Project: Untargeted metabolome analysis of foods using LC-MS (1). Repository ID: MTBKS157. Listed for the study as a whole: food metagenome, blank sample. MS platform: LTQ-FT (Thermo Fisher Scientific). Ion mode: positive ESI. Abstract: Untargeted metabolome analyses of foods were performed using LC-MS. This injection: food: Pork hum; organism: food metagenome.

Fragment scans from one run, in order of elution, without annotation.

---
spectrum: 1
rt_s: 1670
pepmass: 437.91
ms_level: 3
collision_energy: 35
masses: [197.14,215.17,223.44,233.78,240.15,245.37,256.86,268.14,285.35,296.91,303.84,305.95,321.32,327.17,330.28,331.54,352.57,358.40,373.99,382.52,383.27,391.50,395.12,401.78,404.51,407.12,411.39,413.15,418.50,422.17,426.27,427.43,429.47,430.38,431.74,432.42]
heights: [2,2,1,4,4,3,1,2,7,6,1,2,8,41,8,4,6,16,6,31,2,26,8,3,2,12,8,9,33,4,33,6,2,5,100,24]

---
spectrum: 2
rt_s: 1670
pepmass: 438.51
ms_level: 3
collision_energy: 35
masses: [198.74,222.13,239.98,245.89,313.86,321.43,327.18,331.38,332.11,335.94,347.12,352.38,357.97,358.87,361.23,373.86,382.67,391.35,392.53,394.16,395.32,399.72,404.55,407.13,408.16,412.78,413.44,417.59,418.44,419.60,421.02,425.29,426.39,432.28]
heights: [2,2,1,3,3,7,10,10,2,2,5,7,30,3,2,13,25,12,8,8,11,3,6,14,8,9,4,18,31,11,5,10,11,100]

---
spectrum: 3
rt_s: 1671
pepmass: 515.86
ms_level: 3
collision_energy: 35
masses: [237.97,262.67,330.33,373.31,413.45,418.51,422.04,432.64,434.59,438.15,439.05,443.99,446.43,447.95,457.50,464.00,472.51,474.57,490.58,498.83,499.73,501.41,504.17,508.48,509.08,509.84]
heights: [2,7,5,1,2,6,5,6,3,100,9,57,2,4,4,5,9,1,5,5,2,16,30,2,2,12]

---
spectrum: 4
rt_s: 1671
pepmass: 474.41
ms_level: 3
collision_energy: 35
masses: [227.04,253.77,266.15,318.32,321.39,327.89,358.07,412.45,418.56,419.18,432.05,438.10,438.79,443.89,445.37,450.54,451.74,455.05,455.67,459.39,464.57,465.24,466.07]
heights: [3,3,7,9,3,7,9,9,19,10,2,100,15,49,2,2,13,19,12,36,7,4,11]

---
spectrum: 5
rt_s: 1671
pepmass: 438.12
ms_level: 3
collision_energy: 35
masses: [197.05,206.32,212.19,222.11,237.88,239.10,263.05,285.25,319.01,321.16,321.79,326.75,327.39,328.21,335.69,342.26,358.15,361.15,374.44,381.83,382.95,383.85,391.46,397.68,401.25,407.09,407.76,413.34,418.19,418.91,420.41,421.17,422.03,426.08,426.71,432.06]
heights: [2,1,5,3,2,3,13,6,8,12,4,12,5,9,4,5,21,2,3,2,12,1,4,5,5,30,2,2,85,22,3,6,6,8,3,100]

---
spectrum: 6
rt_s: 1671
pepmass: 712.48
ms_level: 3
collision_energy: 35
masses: [236.48,252.23,286.00,312.37,366.43,391.63,427.41,440.82,451.45,458.30,521.47,552.39,561.28,562.73,569.23,580.52,583.80,584.63,597.53,604.72,614.58,622.63,639.88,640.58,641.39,660.48,664.33,664.94,668.59,669.45,670.76,677.25,682.55,684.84,694.54,695.50]
heights: [4,5,30,5,6,4,38,6,5,5,14,5,5,3,18,4,3,7,15,9,17,3,22,100,20,6,13,8,56,15,12,3,8,10,54,8]

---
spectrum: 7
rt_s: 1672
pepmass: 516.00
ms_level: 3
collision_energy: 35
masses: [257.96,303.11,327.13,350.95,374.76,382.43,393.21,409.48,413.07,418.19,419.43,432.32,433.18,437.86,438.61,443.89,444.56,456.21,472.43,474.42,477.78,483.08,490.88,491.55,501.32,504.73,509.91]
heights: [3,2,3,2,8,3,2,3,14,18,1,36,14,100,49,76,3,8,10,3,6,6,6,19,20,7,23]

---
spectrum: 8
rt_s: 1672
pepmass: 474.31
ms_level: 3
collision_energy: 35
masses: [135.00,194.96,254.42,295.70,384.66,401.35,412.41,417.23,432.16,434.96,438.00,443.61,444.40,445.40,451.16,456.06,459.91,470.79]
heights: [7,5,3,3,3,2,25,3,21,11,100,25,3,5,17,17,15,2]

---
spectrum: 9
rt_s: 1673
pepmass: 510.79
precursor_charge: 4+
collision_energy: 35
masses: [418.36,419.33,432.21,438.08,443.92,472.57,476.40,482.40,487.93,496.25,497.12,498.08,500.17,502.38,531.47,536.63,537.58,541.94,585.98,601.03,601.63,665.46,712.44,713.44,722.75,1901.03,1902.80,1907.18,1915.01,1938.13,1941.55,1953.74,1978.01,1984.87,1989.97,1999.29]
heights: [6,4,7,100,9,4,4,5,4,11,5,4,4,11,4,21,4,5,9,5,4,9,25,7,10,5,4,19,16,4,33,14,13,17,5,40]

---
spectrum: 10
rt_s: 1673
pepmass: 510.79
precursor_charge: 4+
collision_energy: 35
masses: [358.33,431.89,432.77,438.05,443.83,472.39,474.47,482.20,492.20,496.37,498.35,499.61,500.59,502.24,531.58,536.43,586.18,597.42,601.15,665.21,712.42,713.56,722.75,1868.79,1925.04,1928.34,1929.58,1933.94,1956.42,1966.41,1975.18,1980.61,1985.72,1987.93,1989.81,1991.60]
heights: [7,9,5,100,17,8,7,6,21,23,7,6,5,15,7,11,8,6,27,12,24,14,7,28,8,8,8,6,12,22,8,11,8,5,6,15]

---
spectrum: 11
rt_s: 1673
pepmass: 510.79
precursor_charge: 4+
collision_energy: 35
masses: [358.15,401.25,418.21,432.05,432.73,438.14,443.76,461.48,472.42,492.39,496.28,497.59,498.65,499.89,502.37,531.44,536.44,537.10,541.78,586.01,601.16,665.12,712.42,713.52,714.48,722.79,1815.25,1935.12,1941.65,1950.80,1970.37,1978.12,1988.26,1992.50,1995.89,1998.32]
heights: [6,4,4,5,9,100,14,4,6,8,15,6,8,6,13,4,14,4,4,13,13,6,25,9,4,4,7,20,8,17,4,13,7,5,4,42]

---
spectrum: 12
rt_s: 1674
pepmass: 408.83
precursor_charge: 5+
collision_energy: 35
masses: [286.27,328.81,333.22,358.16,383.43,387.14,393.59,397.36,398.57,400.68,401.95,418.44,435.24,439.81,469.92,474.37,476.54,478.88,482.25,496.27,509.76,515.84,516.53,553.81,1916.71,1917.61,1933.11,1943.80,1955.47,1959.63,1962.80,1967.14,1968.92,1973.11,1985.37,1990.26]
heights: [8,10,16,80,10,18,8,34,17,10,72,10,16,14,9,100,15,60,53,24,15,98,23,13,9,10,13,9,50,11,83,16,42,13,18,46]

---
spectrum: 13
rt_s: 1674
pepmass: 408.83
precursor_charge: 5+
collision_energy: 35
masses: [234.77,339.23,352.55,358.14,387.20,393.61,394.91,397.09,398.17,401.06,401.96,435.22,437.83,439.62,474.43,476.49,478.96,482.43,491.58,496.31,497.24,504.10,509.99,515.99,1873.01,1875.80,1940.00,1964.48,1973.46,1984.69,1986.48,1991.95,1993.41,1994.67,1996.03,1997.47]
heights: [6,5,6,45,10,5,5,28,8,5,27,12,8,6,63,12,24,32,8,15,5,6,6,98,6,9,24,5,8,9,5,15,9,5,100,26]

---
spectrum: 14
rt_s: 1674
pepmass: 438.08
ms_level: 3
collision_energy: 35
masses: [148.82,205.25,213.24,216.00,224.39,240.21,263.05,306.09,310.85,312.15,321.53,326.78,328.30,332.28,358.47,373.79,382.63,408.10,412.46,413.39,417.03,418.18,423.34,425.50,426.54,427.18,430.47,431.94]
heights: [4,4,2,1,4,8,8,12,10,2,13,8,7,5,9,13,17,10,11,33,50,14,5,1,35,5,11,100]

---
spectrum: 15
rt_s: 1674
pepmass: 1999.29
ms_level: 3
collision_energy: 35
masses: [1775.32,1815.96,1835.40,1868.89,1879.84,1892.06,1900.06,1915.20,1924.47,1925.23,1926.05,1927.63,1928.34,1929.41,1931.19,1932.05,1944.69,1945.56,1947.33,1951.83,1954.22,1955.33,1957.04,1960.26,1961.31,1964.42,1969.87,1972.55,1973.16,1980.77,1983.35,1984.26,1987.09,1988.42,1992.62,1999.47]
heights: [9,17,24,12,24,17,30,7,9,47,7,17,31,19,9,7,6,16,54,9,15,25,11,11,10,24,23,10,42,100,28,99,8,8,69,26]

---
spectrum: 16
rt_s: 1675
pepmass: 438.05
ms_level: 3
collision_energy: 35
masses: [205.04,222.14,240.30,251.20,310.45,318.77,321.51,327.22,346.73,374.47,382.44,391.09,394.85,406.99,418.11,425.41,426.37,427.06,431.99,432.88]
heights: [2,15,3,2,7,19,9,50,13,13,11,30,13,18,22,33,23,21,100,16]

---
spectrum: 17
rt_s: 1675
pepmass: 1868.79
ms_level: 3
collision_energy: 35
masses: [1606.48,1628.20,1723.64,1732.92,1740.42,1744.16,1745.06,1749.14,1756.40,1757.91,1761.06,1761.72,1768.07,1774.80,1788.92,1796.50,1800.62,1808.31,1809.63,1811.52,1817.56,1822.99,1826.26,1839.52,1841.26,1843.90,1848.98,1850.66,1851.54,1852.55,1854.37,1856.13,1858.57,1862.81]
heights: [18,15,7,5,4,6,3,3,8,5,12,2,4,13,4,8,30,7,5,100,32,4,87,15,29,63,28,20,2,7,16,12,4,7]

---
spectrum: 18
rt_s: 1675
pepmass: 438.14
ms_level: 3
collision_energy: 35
masses: [159.30,195.03,240.18,296.87,309.40,312.79,319.85,321.14,322.03,326.48,327.25,352.48,358.21,361.37,373.17,373.84,381.65,382.90,392.56,393.46,394.34,394.95,407.72,409.77,413.76,416.38,417.35,418.27,419.34,423.08,424.61,425.92,426.59,430.37,431.98,432.81]
heights: [3,4,7,6,15,5,4,5,10,2,15,9,29,5,5,14,6,12,5,3,4,8,5,4,14,3,26,68,3,10,17,23,27,5,100,20]

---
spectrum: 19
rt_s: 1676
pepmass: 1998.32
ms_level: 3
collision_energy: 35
masses: [1110.40,1758.72,1826.95,1846.76,1854.41,1879.46,1908.88,1911.91,1918.40,1923.00,1925.08,1927.03,1932.51,1933.43,1939.31,1942.70,1945.77,1955.78,1958.45,1964.84,1967.95,1969.22,1975.60,1977.25,1978.42,1980.78,1981.59,1982.66,1984.06,1985.58,1988.85,1989.89,1991.14,1993.32,1994.51,1995.67]
heights: [1,2,7,10,2,3,1,5,6,7,2,3,8,3,1,10,6,5,20,4,2,2,13,15,2,2,6,7,100,5,6,3,43,5,7,8]

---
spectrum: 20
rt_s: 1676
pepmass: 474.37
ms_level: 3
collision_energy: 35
masses: [210.12,348.49,411.07,432.23,437.93,438.79,443.51,444.19,459.69]
heights: [5,9,13,47,100,38,54,25,16]

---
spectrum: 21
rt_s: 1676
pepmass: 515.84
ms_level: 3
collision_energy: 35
masses: [240.44,321.78,412.27,418.47,433.09,436.44,438.14,438.77,444.25,472.37,475.39,482.22,483.56,491.20,495.36,497.28,499.45,504.45,510.12]
heights: [6,14,3,12,14,10,100,9,68,23,2,10,23,10,23,14,11,16,28]

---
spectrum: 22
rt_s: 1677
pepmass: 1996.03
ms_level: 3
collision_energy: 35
masses: [1841.51,1873.13,1879.31,1887.19,1902.58,1909.28,1913.77,1934.64,1935.54,1936.30,1940.80,1941.47,1942.74,1946.00,1948.73,1949.97,1954.44,1955.26,1956.75,1961.04,1961.86,1963.63,1966.30,1969.55,1975.18,1976.42,1980.25,1981.81,1983.25,1985.78,1989.56,1990.48,1991.60,1992.85,1994.22,1995.99]
heights: [19,17,7,8,7,4,11,5,4,11,7,30,10,6,5,14,7,41,7,5,11,4,16,10,10,6,4,27,17,8,10,17,100,6,80,4]

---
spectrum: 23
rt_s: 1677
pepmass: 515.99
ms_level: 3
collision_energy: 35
masses: [195.42,215.24,240.21,321.79,353.31,432.03,432.64,435.35,438.25,443.74,448.21,451.87,474.11,475.84,482.25,495.78,498.07,499.14,503.98,507.65,510.00]
heights: [9,6,2,11,4,11,23,11,58,100,29,32,3,42,5,27,11,22,26,41,45]

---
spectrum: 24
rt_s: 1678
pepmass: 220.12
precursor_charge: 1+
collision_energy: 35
masses: [89.97,115.97,174.09,184.01,202.02]
heights: [20,2,4,27,100]

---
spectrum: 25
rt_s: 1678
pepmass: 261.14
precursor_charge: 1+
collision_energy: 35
masses: [243.16]
heights: [100]

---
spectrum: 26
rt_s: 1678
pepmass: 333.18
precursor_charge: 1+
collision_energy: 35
masses: [113.88,129.05,129.97,146.74,173.68,202.01,243.14,244.21,250.86,254.58,273.07,274.19,293.82,298.80,299.89,304.39,305.57,306.81,311.97,315.18,316.22,318.73,324.22,325.03,326.72]
heights: [19,1,4,3,4,36,2,5,3,2,3,2,3,13,7,6,2,2,9,100,55,2,37,14,11]

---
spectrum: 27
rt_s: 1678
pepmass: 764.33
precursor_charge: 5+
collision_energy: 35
masses: [526.64,662.44,699.39,705.88,742.57,748.41,788.88,789.68,853.43,854.09,917.45,918.21,929.08,993.44,1777.08,1799.39,1876.11,1908.80,1918.95,1937.00,1947.42,1955.56,1956.62,1958.34,1960.80,1969.29,1974.79,1977.94,1978.99,1983.04,1986.56,1987.36,1990.83,1995.12,1998.48,1999.36]
heights: [9,15,10,13,9,30,33,21,10,8,13,13,9,9,28,8,10,14,14,35,9,21,10,15,100,56,29,8,10,12,8,84,54,42,15,92]

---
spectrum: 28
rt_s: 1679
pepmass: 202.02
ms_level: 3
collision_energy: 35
masses: [68.83,85.01,86.69,99.94,115.76,124.01,141.94,156.23,166.02,173.11,174.05,183.99]
heights: [1,1,2,5,11,2,9,2,5,1,13,100]

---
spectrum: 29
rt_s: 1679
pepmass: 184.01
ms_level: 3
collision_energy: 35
masses: [84.92,86.02,94.93,96.05,112.67,124.12,141.95,156.03,166.06]
heights: [1,3,2,2,4,32,100,9,43]

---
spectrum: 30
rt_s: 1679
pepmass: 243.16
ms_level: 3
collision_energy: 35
masses: [132.03,197.11,225.04,227.07]
heights: [8,100,70,1]

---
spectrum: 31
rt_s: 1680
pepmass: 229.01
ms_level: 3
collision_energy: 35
masses: [168.60,181.09,183.00,187.09,201.09,210.85,212.01]
heights: [2,2,22,28,70,100,92]

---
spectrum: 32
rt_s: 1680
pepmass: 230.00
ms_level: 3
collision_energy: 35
masses: [142.70,169.92,182.10,183.97,187.20,188.11,202.40,211.88,213.09]
heights: [2,3,10,7,2,22,6,46,100]

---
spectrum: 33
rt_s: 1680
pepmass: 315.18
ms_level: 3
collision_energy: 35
masses: [148.90,184.04,202.13,225.04,225.81,256.06,259.41,267.15,269.05,270.05,297.23]
heights: [14,100,72,10,44,31,15,26,30,45,84]

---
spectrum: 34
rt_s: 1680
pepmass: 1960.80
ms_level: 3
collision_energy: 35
masses: [1790.69,1811.72,1824.87,1838.88,1850.89,1856.33,1867.75,1876.72,1879.59,1890.15,1891.25,1893.30,1896.35,1902.90,1907.33,1909.41,1910.17,1913.86,1916.12,1918.75,1920.79,1924.55,1925.61,1926.86,1928.69,1933.02,1938.90,1942.92,1946.11,1947.91,1952.46,1955.11,1956.12,1957.24,1957.94,1961.18]
heights: [8,3,3,5,4,6,4,4,5,16,6,14,4,19,22,3,8,4,12,25,4,67,16,5,7,8,4,9,4,12,29,100,10,11,4,4]

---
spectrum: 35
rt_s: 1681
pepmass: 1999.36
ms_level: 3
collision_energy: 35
masses: [1810.97,1821.34,1861.70,1890.94,1907.95,1925.18,1930.90,1932.32,1933.40,1936.14,1938.94,1944.13,1946.03,1947.62,1948.50,1954.39,1955.92,1960.95,1961.77,1965.78,1966.55,1970.35,1971.05,1972.27,1974.78,1976.37,1977.49,1979.59,1983.19,1984.36,1985.49,1988.78,1990.90,1991.79,1993.16,1995.21]
heights: [10,8,7,7,3,4,3,3,100,7,4,6,3,3,4,53,6,12,22,16,10,6,3,11,3,16,17,28,18,34,5,3,8,12,88,15]

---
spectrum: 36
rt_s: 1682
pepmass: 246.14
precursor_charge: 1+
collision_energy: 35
masses: [132.08,200.09,211.04,212.13,228.09,229.09]
heights: [2,8,7,2,93,100]

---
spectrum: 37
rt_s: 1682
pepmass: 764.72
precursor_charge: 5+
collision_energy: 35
masses: [662.73,705.45,742.29,748.58,750.01,789.11,853.28,863.93,917.58,928.49,929.28,1877.45,1884.66,1900.67,1903.57,1910.95,1919.83,1928.73,1930.52,1932.52,1939.83,1943.53,1953.70,1955.67,1962.77,1965.58,1977.04,1977.87,1978.57,1980.25,1984.28,1987.58,1990.23,1993.68,1995.89,1998.15]
heights: [8,13,7,12,7,45,12,6,19,5,8,9,49,6,5,7,16,21,69,13,23,19,27,20,10,8,10,13,10,66,15,7,8,100,8,15]

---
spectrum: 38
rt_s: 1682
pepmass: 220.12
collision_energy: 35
masses: [89.97,115.83,174.05,183.99,202.11]
heights: [18,3,4,27,100]

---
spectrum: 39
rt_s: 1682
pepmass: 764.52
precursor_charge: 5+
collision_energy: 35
masses: [619.54,662.53,699.37,705.73,736.37,742.29,748.18,789.07,790.08,826.41,853.10,864.26,917.67,928.82,982.23,993.26,1885.52,1904.75,1914.08,1918.15,1937.23,1951.15,1964.11,1968.40,1973.31,1974.53,1977.09,1979.41,1981.74,1982.48,1985.89,1990.93,1992.28,1994.52,1996.39,1999.41]
heights: [6,9,5,10,5,6,26,40,5,6,16,6,16,6,13,10,4,30,20,71,23,5,8,6,7,58,8,35,6,15,28,24,37,6,100,14]

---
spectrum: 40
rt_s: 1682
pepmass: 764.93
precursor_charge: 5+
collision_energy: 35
masses: [526.45,619.45,655.62,662.58,705.61,742.50,748.29,749.16,750.27,788.94,789.61,790.55,826.46,844.38,853.29,864.05,908.63,917.76,928.69,929.52,982.20,983.08,993.05,993.83,1121.74,1883.04,1902.02,1934.74,1937.57,1947.45,1970.53,1974.81,1977.04,1989.54,1991.90,1996.59]
heights: [23,15,17,26,61,20,91,21,34,84,100,19,16,18,79,23,14,46,61,28,26,14,38,23,24,22,34,50,22,33,24,25,14,31,23,28]
